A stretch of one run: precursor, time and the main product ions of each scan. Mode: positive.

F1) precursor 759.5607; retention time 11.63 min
759.5584;100 755.8869;8 747.6288;6 740.5450;7 716.1039;5 700.5278;5
496.3539;6 447.3227;8 431.2997;6 402.2795;6

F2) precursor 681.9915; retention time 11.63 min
681.9911;100 667.2573;16 639.9005;15 570.4064;16 545.9469;16 526.3635;15
484.3228;15 343.2386;14 277.0581;15 139.0847;15

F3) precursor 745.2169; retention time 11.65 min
745.2181;100 741.5367;18 741.2014;16 726.5561;20 726.2097;28 726.0248;21
725.8694;90 725.5411;65 505.3602;17 438.3083;25

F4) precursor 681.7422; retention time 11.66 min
681.7407;100 677.7745;8 652.1385;9 537.3597;8 533.8789;9 505.8534;8
415.9494;8 380.2669;9 338.2218;8 248.1960;8

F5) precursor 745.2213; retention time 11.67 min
745.2194;100 741.5422;11 726.5359;9 726.2047;23 725.8697;29 725.5368;31
703.5349;8 467.3381;9 438.3041;6 409.3051;6

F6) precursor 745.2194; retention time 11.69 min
745.2179;100 740.2925;5 729.2751;5 726.5410;5 726.2016;7 725.8730;11
725.5372;16 525.3787;5 496.3580;9 215.1511;6

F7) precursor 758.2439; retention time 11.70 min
755.8923;80 755.5425;75 754.8698;83 518.8781;83 496.3613;94 460.8370;98
409.2925;100 402.2759;96 351.2504;78 335.7301;85

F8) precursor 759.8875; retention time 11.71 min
759.8896;100 740.2733;3 740.0328;3 525.8654;3 489.3457;3 460.3177;2
438.8206;3 431.2968;4 409.2833;2 351.2484;2

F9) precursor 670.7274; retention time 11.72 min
670.7267;100 668.4421;19 667.9631;10 667.4290;12 667.2267;11 525.3849;10
476.8253;11 446.2919;12 402.2903;10 163.0046;15

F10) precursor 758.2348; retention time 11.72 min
679.4957;45 547.3916;83 525.8765;49 467.3254;43 438.8160;42 431.8005;58
431.2997;100 233.1860;51 186.1349;44 150.1017;51

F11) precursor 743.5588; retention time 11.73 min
740.5349;100 740.2635;65 737.5341;68 525.3713;62 496.3577;55 467.3254;53
438.7994;71 438.3052;62 429.3008;58 380.2618;52

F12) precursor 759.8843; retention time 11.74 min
759.8829;100 737.5467;2 518.8658;3 496.3503;4 489.8524;3 489.3416;4
433.2929;3 409.2796;3 408.2851;2 325.2336;3

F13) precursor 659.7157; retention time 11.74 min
659.7179;100 656.9569;54 637.2075;41 600.2285;36 591.4163;39 562.8823;35
504.3394;38 493.6726;37 440.9587;37 221.0140;44

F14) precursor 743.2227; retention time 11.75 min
741.2012;97 740.5159;98 740.1886;76 739.8580;74 525.8765;86 525.3709;88
438.3050;100 409.2834;84 389.2673;95 380.2625;98

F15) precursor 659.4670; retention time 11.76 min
659.4678;100 657.5307;21 653.7079;20 612.9293;19 555.3755;25 453.3134;19
439.2927;22 405.2596;26 345.2253;21 175.1448;20

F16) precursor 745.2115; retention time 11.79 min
745.2114;100 737.5317;2 583.9174;2 525.3673;2 496.8510;2 496.3507;3
467.3299;3 447.3152;3 438.3063;3 175.1407;2

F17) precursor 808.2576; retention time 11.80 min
808.2515;100 760.5547;13 760.2250;12 759.8849;22 759.5520;25 745.5345;9
744.8681;7 533.8647;8 233.8282;7 165.1092;11

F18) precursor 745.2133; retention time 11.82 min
745.2137;100 641.4641;1 621.4446;2 505.3631;2 496.3514;3 467.3274;4
447.3146;2 438.3107;3 409.2831;3 117.0964;2

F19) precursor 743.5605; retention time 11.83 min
679.4933;76 525.3748;80 505.3570;55 496.3579;76 467.8287;75 467.3316;94
447.3156;100 438.3085;75 409.2904;68 380.2650;68

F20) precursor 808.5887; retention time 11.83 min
808.5892;100 802.8214;7 760.8903;7 760.5574;11 760.2224;18 759.8902;14
759.5571;7 745.5668;7 745.2120;10 90.9829;8

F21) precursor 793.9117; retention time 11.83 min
793.9132;100 746.5371;8 746.2293;19 745.8820;27 745.5425;58 745.2133;63
744.8800;28 708.2463;7 453.3033;11 447.5239;7

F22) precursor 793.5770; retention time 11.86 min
793.5718;100 746.2160;13 745.8783;22 745.5419;32 745.2157;62 744.8766;32
725.5704;9 699.4055;10 482.3409;11 221.0132;10

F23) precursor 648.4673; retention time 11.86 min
648.4594;100 645.2104;25 637.7734;18 556.3845;21 449.2194;18 438.3144;26
410.2841;17 337.1268;17 327.2353;18 157.2056;20

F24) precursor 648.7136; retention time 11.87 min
648.7174;100 645.7102;16 635.3157;17 624.0864;21 540.8836;16 540.3896;16
476.3214;16 328.2432;16 313.2092;26 259.1929;17

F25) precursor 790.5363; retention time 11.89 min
788.5629;12 746.2081;14 745.8848;43 745.5395;93 745.2133;78 744.8732;100
505.3527;10 424.2971;12 395.2673;26 157.1283;15

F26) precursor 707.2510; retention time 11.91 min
707.2531;100 679.4548;22 670.9747;28 670.7307;31 629.1167;19 554.8345;17
504.3641;17 447.2953;18 446.3246;18 397.3326;18

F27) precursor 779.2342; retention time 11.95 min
779.2316;100 777.0478;7 739.5377;7 554.4039;8 547.8920;8 547.3770;8
518.3633;12 496.3533;7 389.2725;7 117.0995;7

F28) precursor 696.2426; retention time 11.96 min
696.2465;100 693.0064;11 691.8283;13 681.7318;20 659.7047;19 658.4413;12
444.1937;12 427.2882;11 368.2407;11 206.9972;12

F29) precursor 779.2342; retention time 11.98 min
779.2275;100 759.5415;14 702.8929;6 612.4382;6 605.4329;7 525.8677;8
489.3482;9 438.3057;8 351.2393;7 343.2223;6

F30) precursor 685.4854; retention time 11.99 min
685.4828;100 682.2334;23 682.0229;22 624.8093;20 459.3188;26 426.2931;21
419.2950;25 418.2698;20 343.2379;21 79.0663;25

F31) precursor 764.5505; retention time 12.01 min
764.5502;100 745.8647;10 745.2072;23 525.8780;11 487.3440;10 438.2995;11
409.2822;12 380.2569;12 278.9087;10 117.0940;11

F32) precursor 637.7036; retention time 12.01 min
637.7001;100 554.8955;19 496.3512;24 467.8210;14 437.2039;15 351.2485;13
319.1271;18 300.1207;13 184.9950;14 163.0061;15

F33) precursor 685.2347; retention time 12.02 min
685.2280;100 678.1078;27 653.6900;34 648.9666;28 590.7714;34 533.8800;46
523.0355;31 519.3774;41 177.1229;27 157.1329;27

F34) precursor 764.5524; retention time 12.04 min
764.5515;100 745.8915;9 709.8914;5 584.4117;7 554.8962;7 496.8421;6
467.3273;7 438.3047;5 409.2771;6 177.0730;5

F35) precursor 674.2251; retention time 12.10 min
674.2200;100 670.9601;20 634.4264;32 569.3951;23 555.9435;20 496.9347;23
452.7940;26 430.2926;21 427.1738;21 351.9185;22

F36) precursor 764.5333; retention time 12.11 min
764.5341;100 737.5153;3 679.4775;3 554.8731;3 554.3776;3 496.3358;3
467.3119;3 438.2921;4 409.7697;3 380.2491;3

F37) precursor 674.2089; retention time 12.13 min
674.2084;100 577.9747;16 533.3647;17 487.3171;17 427.1612;17 409.2540;27
377.9164;17 268.1743;19 257.8355;17 255.1580;21

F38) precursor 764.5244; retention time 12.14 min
764.5242;100 679.4603;4 525.8353;3 525.3535;3 496.8279;4 467.8083;4
467.3091;5 447.2957;3 438.2888;5 313.1988;3

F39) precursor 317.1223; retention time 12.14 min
317.1207;100 315.1403;30 269.8928;13 243.1378;18 222.1100;16 166.9642;16
162.9531;21 159.0760;15 157.1064;14 135.9197;15

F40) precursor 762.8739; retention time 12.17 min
737.4971;75 554.3676;69 525.8514;79 496.8428;72 467.3100;100 447.2902;80
438.2882;74 409.2659;82 389.2550;78 380.2421;90

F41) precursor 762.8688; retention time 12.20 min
737.4964;66 612.4044;71 583.3919;54 525.3438;96 505.3341;54 467.8000;61
467.3086;81 438.7971;58 438.2846;56 409.2634;100

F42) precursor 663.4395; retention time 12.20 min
663.4389;100 562.3652;19 553.3606;18 497.3292;18 446.2937;18 417.2544;19
391.2359;17 381.2441;18 359.2141;29 158.9610;21

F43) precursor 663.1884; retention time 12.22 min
663.1848;100 661.4437;13 658.9174;12 590.0744;12 475.3034;12 446.2848;12
438.7825;21 417.2677;14 347.2079;19 193.0077;12

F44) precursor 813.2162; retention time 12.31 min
813.2186;100 769.0107;19 765.5200;23 765.1985;23 765.1837;22 764.9346;21
764.8616;78 764.5206;75 482.3288;21 209.1352;18

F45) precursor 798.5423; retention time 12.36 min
798.5458;100 796.2509;13 539.3680;15 467.3610;14 438.7896;17 375.2881;16
344.2137;14 322.1981;13 115.0821;12 97.0645;14

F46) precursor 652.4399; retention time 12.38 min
652.4377;100 649.4148;10 581.2368;9 554.3759;8 526.6970;10 352.7131;8
343.2134;7 322.1951;8 136.9402;7 132.9933;8

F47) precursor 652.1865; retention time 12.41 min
652.1876;100 545.3796;14 525.3589;16 421.2622;11 357.8912;13 323.6916;12
314.2019;11 313.1879;15 257.1368;11 175.0089;12

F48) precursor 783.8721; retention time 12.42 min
783.8715;100 781.8777;12 771.3187;9 764.2295;11 563.3770;15 525.3541;9
496.3156;9 467.8169;17 438.8209;9 342.7227;9

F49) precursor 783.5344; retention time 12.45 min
783.5344;100 764.8638;6 764.5152;7 675.5255;5 583.3924;5 563.3717;5
525.3469;5 496.3203;6 409.2680;7 166.1270;5

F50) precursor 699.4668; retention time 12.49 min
699.4650;100 663.1836;20 638.4260;22 630.4396;21 546.0175;20 512.3377;23
403.2763;21 329.2343;28 226.9460;30 158.9638;26

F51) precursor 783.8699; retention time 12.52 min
783.8691;100 680.4644;3 679.4665;4 583.3942;3 467.8106;6 467.3107;3
438.2847;4 409.7633;4 409.2653;4 175.1334;3

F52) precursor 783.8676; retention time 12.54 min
783.8678;100 764.8610;3 525.3561;4 496.3272;4 438.2879;8 409.2604;3
380.2589;5 371.2389;3 342.2197;5 313.1903;3

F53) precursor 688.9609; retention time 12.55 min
688.9562;100 686.9512;17 657.4254;15 641.1654;15 568.3754;15 511.8410;19
449.2605;16 409.7586;17 221.0002;20 159.1003;14

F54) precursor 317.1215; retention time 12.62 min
317.1227;100 315.1831;18 275.1610;14 255.0797;14 237.1286;13 233.0018;13
151.9450;15 135.9352;13 93.0684;12 90.9745;15

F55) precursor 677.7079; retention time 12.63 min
677.7077;100 674.2095;12 664.4479;12 641.4727;11 583.8731;11 562.3533;11
533.3488;11 467.3162;21 464.9856;13 373.2459;11

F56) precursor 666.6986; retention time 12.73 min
666.6964;100 575.9323;17 489.3244;25 470.2918;20 467.1609;17 345.7207;19
314.1909;17 226.9539;16 171.0600;17 158.9623;25

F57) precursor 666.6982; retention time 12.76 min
666.6989;100 623.0455;9 582.8911;10 508.0811;8 504.3196;10 431.2871;16
279.0117;9 233.1556;8 158.9628;13 143.1030;9

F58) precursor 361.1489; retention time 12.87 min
361.1477;100 359.2033;15 359.1523;10 315.1388;11 313.1668;10 208.0619;9
159.9999;10 158.9647;22 109.0990;12 89.0184;9

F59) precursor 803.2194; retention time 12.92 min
803.2142;100 583.4054;13 525.3597;16 505.3385;10 438.7917;10 410.2740;10
409.7691;11 331.2031;10 245.9264;10 158.9658;10

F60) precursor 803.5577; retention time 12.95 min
803.5578;100 678.7850;10 554.8791;14 525.3536;13 467.3089;16 380.7435;10
351.2372;10 247.8353;10 229.1458;11 117.0918;19

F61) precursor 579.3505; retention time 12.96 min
579.3512;100 576.4141;11 443.1518;17 328.2248;13 327.2296;23 289.0767;11
282.9983;11 211.0342;10 184.0655;10 158.9669;12

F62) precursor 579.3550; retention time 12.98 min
579.3536;100 373.2304;14 347.2549;10 327.2328;16 271.1592;8 241.1188;9
221.0072;8 202.1271;8 178.0154;11 90.9802;11

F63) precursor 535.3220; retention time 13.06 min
535.3261;100 533.2148;12 420.1626;14 355.2534;13 325.2163;11 285.9048;12
178.9978;15 177.9806;11 159.9702;11 132.9890;11

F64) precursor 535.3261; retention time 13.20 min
535.3240;100 315.1944;15 301.2112;17 286.1541;11 233.1930;11 189.0152;12
162.9979;16 141.0562;11 139.0752;10 90.9745;11

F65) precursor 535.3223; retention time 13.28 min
535.3229;100 449.2371;15 371.2481;13 361.1860;16 325.2065;14 301.2125;15
239.0560;14 213.0901;14 158.9710;16 90.9741;13

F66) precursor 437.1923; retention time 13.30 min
437.1909;100 435.3025;18 327.2192;30 300.0855;13 253.0535;16 206.2249;13
184.0645;14 174.9903;13 162.9996;29 135.0089;14

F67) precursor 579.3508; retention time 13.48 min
579.3499;100 576.4106;25 447.1075;12 373.1042;12 367.1208;12 328.2291;13
281.0375;12 273.0928;11 255.0615;12 155.0721;12

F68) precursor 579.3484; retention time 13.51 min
579.3503;100 533.2590;12 328.2354;18 327.2274;18 320.3347;14 307.7516;12
277.0458;12 250.0458;12 158.9680;13 125.0257;12

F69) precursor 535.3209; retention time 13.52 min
535.3275;100 469.1550;14 312.1614;14 301.2052;20 294.9526;14 288.1166;16
263.0454;15 214.1185;15 201.0225;16 155.0300;16

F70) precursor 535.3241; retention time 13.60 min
535.3242;100 389.3234;13 294.9764;13 263.1002;17 233.0795;12 184.9801;20
183.0627;19 164.8949;12 104.9387;11 90.9751;15

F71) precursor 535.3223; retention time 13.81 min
535.3233;100 533.3544;11 409.2060;17 325.2111;18 301.2071;14 259.0428;10
233.0547;10 184.9797;11 162.9977;18 158.9648;14

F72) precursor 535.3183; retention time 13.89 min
535.3210;100 533.3812;14 367.1897;16 301.2134;16 239.0498;20 233.0828;14
184.8848;21 162.9943;21 94.0675;13 90.9775;23

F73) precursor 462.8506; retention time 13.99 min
307.2555;17 293.2052;16 228.0319;16 226.9514;16 195.0076;16 190.9034;25
162.9963;40 158.9622;100 156.0161;17 107.0896;20

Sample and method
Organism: Mus musculus
Acquired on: maXis
Time: d0 pre treatment
Treatment: GOS in drinking water
Treatment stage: Pre-treatment
Method: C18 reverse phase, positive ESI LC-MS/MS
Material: feces
Tags: Metabolomics
